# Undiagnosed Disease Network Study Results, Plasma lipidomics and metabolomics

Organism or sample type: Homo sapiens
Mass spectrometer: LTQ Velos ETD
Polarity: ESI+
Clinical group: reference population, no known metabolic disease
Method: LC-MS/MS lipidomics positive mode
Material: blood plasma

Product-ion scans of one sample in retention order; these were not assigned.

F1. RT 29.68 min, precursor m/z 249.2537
118.148=25% 132.121=100% 189.097=2% 203.235=2% 231.166=10%

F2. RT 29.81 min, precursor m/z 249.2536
118.145=26% 132.129=100% 189.110=2% 231.154=10%

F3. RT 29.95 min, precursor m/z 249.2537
118.141=28% 132.155=100% 189.082=3% 203.178=2% 231.152=11%

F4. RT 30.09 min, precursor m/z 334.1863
97.064=4% 99.044=3% 104.992=100% 119.085=3% 172.012=2% 215.128=53% 217.789=2% 222.080=3% 231.941=6% 234.847=2% 241.272=6% 249.950=4% 261.782=2% 316.189=4% 316.216=3% 334.190=43%

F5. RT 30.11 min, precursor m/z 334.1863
97.114=6% 105.020=50% 109.110=6% 113.057=13% 155.141=7% 157.033=12% 169.112=17% 171.081=8% 186.969=7% 203.253=12% 215.068=66% 249.136=9% 260.186=9% 271.120=9% 274.152=29% 276.024=42% 288.229=8% 292.121=15% 299.061=14% 306.053=16% 316.212=100% 317.184=61%

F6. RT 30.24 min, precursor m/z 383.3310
123.062=8% 137.071=7% 163.165=9% 223.206=7% 239.257=8% 247.299=11% 251.123=9% 253.164=18% 267.149=8% 271.187=8% 281.201=7% 295.234=19% 301.277=11% 309.267=10% 323.233=31% 325.212=12% 327.117=23% 337.347=10% 341.231=7% 347.340=10% 365.294=100% 366.287=11%

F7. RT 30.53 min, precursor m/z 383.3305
123.027=9% 137.027=9% 157.096=9% 163.142=8% 209.147=6% 225.248=7% 239.204=6% 247.218=12% 253.151=16% 267.131=7% 281.053=7% 295.140=17% 301.247=9% 309.234=8% 323.194=31% 325.204=11% 327.093=24% 337.313=9% 341.241=7% 347.271=8% 365.229=100% 366.216=10%

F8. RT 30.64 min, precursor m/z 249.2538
118.138=30% 132.129=100% 189.058=2% 203.079=2% 231.141=12%

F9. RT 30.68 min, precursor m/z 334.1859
91.054=3% 99.044=3% 101.059=2% 104.992=100% 119.086=4% 132.914=2% 215.128=47% 231.940=2% 241.271=4% 249.015=2% 249.954=6% 279.351=3% 307.663=2% 316.190=6% 316.227=5% 316.928=2%

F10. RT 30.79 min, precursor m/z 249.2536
118.095=28% 132.125=100% 189.140=2% 231.142=11%

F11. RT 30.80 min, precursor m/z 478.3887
337.286=3% 365.195=5% 390.260=4% 391.387=5% 393.337=8% 403.180=4% 415.316=4% 417.303=4% 418.224=15% 419.230=16% 420.281=7% 421.247=8% 433.264=3% 434.328=6% 435.332=8% 436.185=3% 442.325=5% 443.264=13% 459.710=15% 460.407=42% 461.330=48% 478.393=100%

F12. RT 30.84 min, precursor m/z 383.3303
123.062=7% 157.162=8% 163.142=7% 181.092=6% 239.251=7% 247.189=9% 251.127=7% 253.150=17% 257.182=6% 267.138=8% 271.258=6% 295.144=14% 301.249=10% 309.168=10% 321.289=6% 323.175=31% 325.178=10% 327.075=27% 337.318=7% 347.166=7% 365.265=100% 366.219=10%

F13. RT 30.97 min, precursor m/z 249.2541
118.122=28% 132.118=100% 189.199=3% 203.133=2% 231.138=10% 249.253=5%

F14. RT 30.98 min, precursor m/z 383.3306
123.117=7% 137.142=8% 157.201=8% 163.099=7% 225.205=5% 239.173=7% 247.289=10% 251.149=8% 253.128=18% 267.163=7% 281.259=7% 295.192=20% 301.312=10% 309.285=10% 323.228=34% 325.182=9% 327.204=26% 341.262=7% 347.215=8% 355.357=6% 365.299=100% 366.254=9%

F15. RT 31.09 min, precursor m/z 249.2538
118.134=25% 132.132=100% 189.134=2% 203.154=3% 231.169=12%

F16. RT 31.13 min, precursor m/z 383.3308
123.164=7% 137.118=6% 157.099=11% 209.069=6% 225.226=7% 239.188=10% 247.264=11% 251.114=7% 253.158=18% 271.251=9% 295.177=23% 301.252=12% 309.188=10% 323.259=38% 325.157=10% 327.146=25% 337.191=9% 347.258=14% 355.438=7% 364.652=7% 365.279=100% 366.234=13%

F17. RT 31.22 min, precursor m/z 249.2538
118.144=27% 132.136=100% 189.063=3% 207.232=2% 231.149=12%

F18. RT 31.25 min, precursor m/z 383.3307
123.000=8% 137.157=8% 157.091=7% 163.137=10% 211.194=7% 225.160=8% 237.169=7% 239.161=8% 251.100=7% 253.208=20% 271.281=7% 295.192=22% 301.163=11% 309.197=9% 323.263=29% 325.191=10% 327.121=28% 337.231=8% 347.206=10% 355.361=7% 365.294=100% 366.250=12%

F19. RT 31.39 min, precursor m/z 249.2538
118.124=31% 132.122=100% 189.113=3% 231.207=10%

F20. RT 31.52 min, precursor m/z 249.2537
118.148=28% 132.101=100% 189.121=3% 203.138=2% 207.152=3% 231.133=11%

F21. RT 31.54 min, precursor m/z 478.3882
347.185=6% 364.002=6% 365.228=9% 375.273=6% 379.222=7% 391.329=14% 393.199=12% 401.302=6% 405.307=7% 415.348=6% 418.312=26% 419.284=32% 420.296=23% 421.257=16% 434.210=11% 435.265=13% 442.306=13% 443.300=27% 459.455=17% 460.374=87% 461.293=100% 469.439=22%

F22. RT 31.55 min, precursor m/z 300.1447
199.159=6% 200.148=4% 212.171=1% 226.209=1% 238.260=1% 240.146=2% 241.152=1% 242.104=1% 243.292=1% 254.219=1% 255.223=1% 256.085=1% 258.171=1% 259.133=1% 264.313=1% 265.259=1% 272.257=1% 273.131=1% 281.216=1% 282.167=17% 283.212=13% 300.149=100%

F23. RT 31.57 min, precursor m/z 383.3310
123.136=7% 137.112=7% 157.132=7% 163.179=7% 181.118=6% 195.110=6% 225.224=6% 239.158=11% 247.279=10% 251.171=6% 253.126=14% 295.158=22% 301.208=11% 309.177=10% 323.175=30% 324.158=6% 325.175=9% 327.112=30% 337.288=8% 347.173=9% 365.240=100% 366.257=6%

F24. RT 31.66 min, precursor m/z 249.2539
118.158=28% 132.131=100% 189.155=2% 207.202=3% 231.152=11%

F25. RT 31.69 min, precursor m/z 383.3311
123.060=9% 137.141=5% 211.198=5% 239.182=8% 247.291=10% 251.161=6% 253.131=18% 267.258=6% 269.187=5% 283.180=7% 295.194=19% 301.290=8% 309.173=8% 323.219=27% 325.201=16% 327.148=24% 337.398=7% 339.354=6% 341.223=5% 347.317=10% 365.332=100% 366.240=9%

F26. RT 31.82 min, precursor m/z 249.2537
118.119=28% 132.148=100% 189.190=2% 207.143=2% 231.157=11%

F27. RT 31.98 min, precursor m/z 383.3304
123.096=7% 137.111=6% 157.095=12% 193.184=7% 223.154=6% 239.224=6% 251.235=8% 253.148=15% 281.176=6% 283.112=5% 295.133=19% 301.307=10% 309.140=10% 323.231=26% 324.230=6% 325.173=12% 327.115=27% 337.283=10% 339.251=8% 347.208=9% 365.252=100% 366.279=6%

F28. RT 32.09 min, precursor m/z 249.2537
118.112=28% 132.100=100% 189.167=3% 203.158=2% 231.116=12%

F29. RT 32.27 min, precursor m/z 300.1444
168.176=5% 199.069=37% 200.073=28% 211.225=7% 212.158=8% 215.078=4% 241.104=8% 242.108=5% 243.154=7% 244.156=5% 254.225=11% 259.181=5% 264.109=10% 265.199=6% 272.296=4% 282.197=89% 283.140=100%

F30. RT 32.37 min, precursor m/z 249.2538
118.095=26% 132.111=100% 189.063=3% 203.153=2% 207.103=2% 231.158=14%

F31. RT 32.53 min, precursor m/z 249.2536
118.145=28% 132.119=100% 189.099=3% 207.174=2% 231.194=11%

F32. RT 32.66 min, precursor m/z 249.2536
118.108=25% 132.125=100% 231.148=11%

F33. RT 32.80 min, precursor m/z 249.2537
118.158=29% 132.148=100% 189.115=3% 231.131=11%

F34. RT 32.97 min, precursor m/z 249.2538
118.130=27% 132.127=100% 189.200=3% 231.148=11%

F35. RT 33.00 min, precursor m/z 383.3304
123.052=9% 137.062=9% 157.102=8% 163.143=9% 237.163=7% 239.078=7% 247.224=12% 251.157=7% 253.116=13% 271.264=6% 281.148=6% 295.117=16% 301.218=11% 309.150=10% 323.134=27% 325.119=13% 327.057=27% 337.269=9% 341.232=6% 347.105=9% 365.267=100% 366.247=10%

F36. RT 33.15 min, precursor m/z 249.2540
118.127=27% 132.131=100% 189.103=3% 231.159=11%

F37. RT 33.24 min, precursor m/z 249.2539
118.134=28% 132.121=100% 189.073=2% 191.169=2% 203.168=2% 231.151=11%

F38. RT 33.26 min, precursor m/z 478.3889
347.016=3% 365.235=4% 379.369=4% 390.325=4% 391.372=6% 393.063=8% 394.087=3% 414.936=4% 416.410=4% 418.097=14% 419.203=11% 420.204=9% 421.174=8% 433.435=4% 434.202=3% 435.274=5% 436.473=4% 443.295=13% 459.433=7% 460.423=38% 461.348=49% 478.393=100%

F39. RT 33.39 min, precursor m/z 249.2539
118.115=28% 132.133=100% 189.147=3% 207.098=3% 231.117=11%

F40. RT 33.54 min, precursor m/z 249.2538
118.132=31% 132.111=100% 189.079=3% 231.150=11%

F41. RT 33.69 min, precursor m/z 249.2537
118.074=29% 132.079=100% 189.117=3% 207.095=3% 231.123=11%

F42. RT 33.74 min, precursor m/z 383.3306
123.039=9% 137.091=8% 157.137=6% 193.087=5% 209.152=5% 239.248=8% 247.237=9% 251.152=7% 253.238=13% 267.176=8% 281.188=7% 295.105=15% 301.213=8% 309.238=9% 323.199=32% 325.204=11% 327.068=24% 337.311=8% 339.189=5% 347.223=7% 365.174=100% 366.103=13%

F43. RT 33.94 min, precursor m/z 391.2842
71.091=10% 72.106=3% 113.101=20% 114.148=10% 148.996=67% 149.987=27% 167.002=14% 168.095=6% 195.144=4% 261.265=5% 262.127=9% 279.086=29% 280.128=54% 280.819=3% 332.230=6% 334.160=4% 356.198=3% 357.216=4% 373.456=6% 374.312=20% 375.243=19% 391.278=100%

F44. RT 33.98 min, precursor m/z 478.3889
349.231=4% 365.181=4% 379.283=4% 391.279=6% 393.305=8% 415.308=6% 417.457=6% 418.214=15% 419.202=14% 420.251=11% 421.234=14% 432.404=5% 433.385=6% 434.402=4% 435.295=5% 442.463=7% 443.318=8% 459.442=10% 460.387=54% 461.291=62% 469.556=7% 478.383=100%

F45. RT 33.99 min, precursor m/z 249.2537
118.095=27% 132.116=100% 189.059=2% 207.054=2% 231.124=12%
